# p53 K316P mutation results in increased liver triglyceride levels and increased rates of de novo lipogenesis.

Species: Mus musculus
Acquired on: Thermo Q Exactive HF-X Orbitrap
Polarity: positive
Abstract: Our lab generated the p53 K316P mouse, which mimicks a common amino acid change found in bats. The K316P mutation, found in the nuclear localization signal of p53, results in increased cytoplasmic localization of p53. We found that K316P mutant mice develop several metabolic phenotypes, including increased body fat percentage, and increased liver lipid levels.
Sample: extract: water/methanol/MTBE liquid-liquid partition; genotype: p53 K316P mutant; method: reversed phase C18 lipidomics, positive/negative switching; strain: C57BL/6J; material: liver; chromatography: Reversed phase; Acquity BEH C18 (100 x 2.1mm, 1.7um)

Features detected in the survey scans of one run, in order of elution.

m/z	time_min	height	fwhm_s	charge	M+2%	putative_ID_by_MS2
339.290	11.13	1.4e8	8	1	3
619.530	11.13	8.6e7	5	1	11
655.566	11.13	7.9e7	7	1	11	C43H75O4+
784.584	11.13	6.3e7	22	1	-	C42H84NNaO8P+
860.614	11.13	4.9e7	7	1	-
788.617	11.15	6.2e9	7	1	14	PC 36:1, C44H86NO8P [M+H]+
762.601	11.15	1.4e9	7	1	12	PC 34:0, C42H84NO8P [M+H]+
1550.212	11.15	2.1e8	5	1	48
1626.242	11.15	1.4e8	5	1	-
1600.225	11.15	4.3e7	5	1	-
1576.227	11.17	5.1e8	7	1	51
826.573	11.17	4.1e7	8	1	19	C44H86KNO8P+
1598.208	11.17	3.6e7	5	-	-
1602.240	11.19	1.1e8	9	1	53
811.669	11.24	8.7e8	8	1	14
833.651	11.24	7.8e7	8	1	14	C47H91N2O6P [M+Na]+
1599.285	11.24	5.9e7	8	1	53
1625.304	11.24	4.2e7	7	1	-
814.632	11.26	2.4e9	8	1	15	C46H88NO8P [M+H]+
759.638	11.26	8.2e8	7	1	12	SM 38:1;O2, C43H87N2O6P [M+H]+
785.654	11.26	6.9e8	13	1	14	SM 40:2;O2, C45H89N2O6P [M+H]+
1628.257	11.26	1.1e8	5	1	53
1573.268	11.26	7.5e7	10	1	50
781.620	11.26	7.2e7	8	1	12	C43H87N2O6P [M+Na]+
836.614	11.28	1.4e8	9	1	-
807.636	11.28	6.6e7	13	1	15
852.588	11.28	2.9e7	8	1	17	C46H88KNO8P+
796.585	11.32	2.4e8	7	1	17	C45H83NO8P+
655.566	11.32	1.3e8	7	1	12	C43H75O4+
610.540	11.32	5.2e7	7	1	9
848.653	11.32	5.0e7	7	1	17
570.547	11.32	4.0e7	5	1	10
818.568	11.32	3.1e7	5	1	17	C45H82NNaO8P+
746.570	11.35	1.1e8	7	1	12
605.551	11.35	9.3e7	7	1	10	C39H73O4+
804.635	11.35	3.6e7	11	1	13
864.647	11.37	3.2e7	7	1	-	PC 42:5, C50H90NO8P [M+H]+
691.528	11.39	7.2e7	5	1	19
686.572	11.39	3.6e7	7	1	20
840.648	11.41	2.3e8	7	1	15
